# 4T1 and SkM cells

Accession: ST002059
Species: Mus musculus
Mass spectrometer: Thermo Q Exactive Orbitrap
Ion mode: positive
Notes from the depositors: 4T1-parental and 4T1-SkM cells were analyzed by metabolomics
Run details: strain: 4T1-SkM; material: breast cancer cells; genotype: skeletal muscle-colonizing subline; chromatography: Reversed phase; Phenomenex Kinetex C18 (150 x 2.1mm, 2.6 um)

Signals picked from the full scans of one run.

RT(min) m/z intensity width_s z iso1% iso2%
0.20 81.520 1.3e6 3 - - -
0.26 81.520 1.2e6 2 - - -
0.33 81.520 1.2e6 3 - - -
0.38 81.520 1.3e6 3 - - -
0.49 81.520 1.4e6 8 - - -
0.57 102.115 8.2e5 4 - - -
0.57 93.602 5.7e5 4 - - -
0.57 73.586 1.5e6 4 - - -
0.58 94.545 5.6e5 1 - - -
0.58 99.014 2.6e6 2 - - -
0.58 97.514 2.6e6 2 - - -
0.58 126.972 1.6e6 3 - - -
0.58 167.998 1.4e6 3 - - -
0.58 77.999 1.2e6 1 - - -
0.58 65.073 8.7e5 3 - - -
0.58 112.112 7.4e5 4 1 8 -
0.58 213.983 6.9e5 2 - - -
0.58 105.520 5.2e5 2 - - -
0.58 178.991 5.0e5 3 2 17 -
0.59 110.020 5.1e7 2 1 0 3
0.59 154.990 5.1e7 2 1 3 2
0.59 182.985 4.6e7 2 1 4 3
0.59 98.512 4.4e7 2 1 0 1
0.59 113.964 3.5e7 2 1 2 2
0.59 141.959 1.7e7 2 1 3 1
0.59 131.974 1.1e7 2 1 2 2
0.59 159.969 9.5e6 2 1 2 1
0.59 89.507 6.1e6 2 - - -
0.59 123.040 5.4e6 2 1 4 13
0.59 172.956 3.9e6 2 1 3 31
0.59 110.522 3.7e6 2 - - -
0.59 143.040 3.4e6 2 1 4 -
0.59 152.995 3.3e6 2 1 4 -
0.59 109.022 3.1e6 2 - - -
0.59 180.990 2.6e6 2 1 4 -
0.59 120.024 2.3e6 2 - - -
0.59 111.968 1.8e6 2 - - -
0.59 138.995 1.6e6 2 - - -
0.59 158.003 1.6e6 3 1 4 -
0.59 139.988 1.4e6 2 - - -
0.59 287.888 1.2e6 2 1 8 -
0.59 196.017 1.2e6 2 - - -
0.59 137.988 1.2e6 2 - - -
0.59 328.915 1.2e6 2 1 9 -
0.59 130.008 1.1e6 3 - - -
0.59 195.993 8.3e5 2 - - -
0.59 141.051 8.3e5 2 1 11 17
0.59 139.963 8.2e5 2 - - -
0.59 83.038 8.1e5 2 - - -
0.59 148.018 7.9e5 3 - - -
0.59 155.991 7.7e5 2 - - -
0.59 224.011 7.1e5 2 - - -
0.59 98.014 7.0e5 2 - - -
0.59 99.012 6.5e5 2 1 14 -
0.59 114.964 6.5e5 2 1 11 21
0.59 128.951 6.4e5 2 - - -
0.59 164.067 6.3e5 2 1 12 -
0.59 170.985 6.2e5 2 - - -
0.59 111.519 5.9e5 2 - - -
0.59 124.041 5.9e5 2 - - -
0.59 110.519 5.8e5 2 - - -
0.59 200.996 5.5e5 2 - - -
0.59 149.940 5.5e5 2 - - -
0.59 102.013 5.4e5 2 - - -
0.59 129.979 5.2e5 2 - - -
0.59 157.974 5.0e5 2 - - -
0.59 197.001 4.8e5 2 - - -
0.59 68.993 4.7e5 2 - - -
0.60 94.045 1.2e7 2 1 1 -
0.60 145.035 7.3e6 2 1 3 6
0.60 151.035 6.6e6 2 1 3 12
0.60 82.537 6.5e6 2 1 1 -
0.60 111.020 3.7e6 2 - - -
0.60 173.030 2.6e6 2 1 5 -
0.60 150.014 2.6e6 2 1 3 -
0.60 122.019 1.9e6 2 - - -
0.60 128.019 1.7e6 2 1 13 13
0.60 95.044 1.6e6 2 - - -
0.60 94.545 1.3e6 2 - - -
0.60 99.512 1.2e6 2 - - -
0.60 249.939 9.8e5 2 1 5 -
0.60 83.536 9.3e5 2 - - -
0.60 94.547 7.8e5 2 - - -
0.60 73.532 7.7e5 2 - - -
0.60 109.522 7.6e5 2 - - -
0.60 181.988 7.2e5 2 - - -
0.60 100.024 6.5e5 2 - - -
0.60 152.036 6.4e5 2 - - -
0.60 186.981 5.7e5 2 - - -
0.60 72.081 6.7e5 5 - - -
0.61 129.139 4.9e6 3 1 7 -
0.61 236.907 2.3e6 1 - - -
0.61 209.946 8.2e5 2 - - -
0.61 146.165 2.9e7 2 1 7 -
0.61 203.223 3.7e6 2 1 9 -
0.61 304.894 2.8e6 1 - - -
0.61 372.881 1.4e6 1 - - -
0.61 440.869 1.3e6 1 - - -
0.61 508.856 7.5e5 1 - - -
0.61 576.843 6.8e5 1 - - -
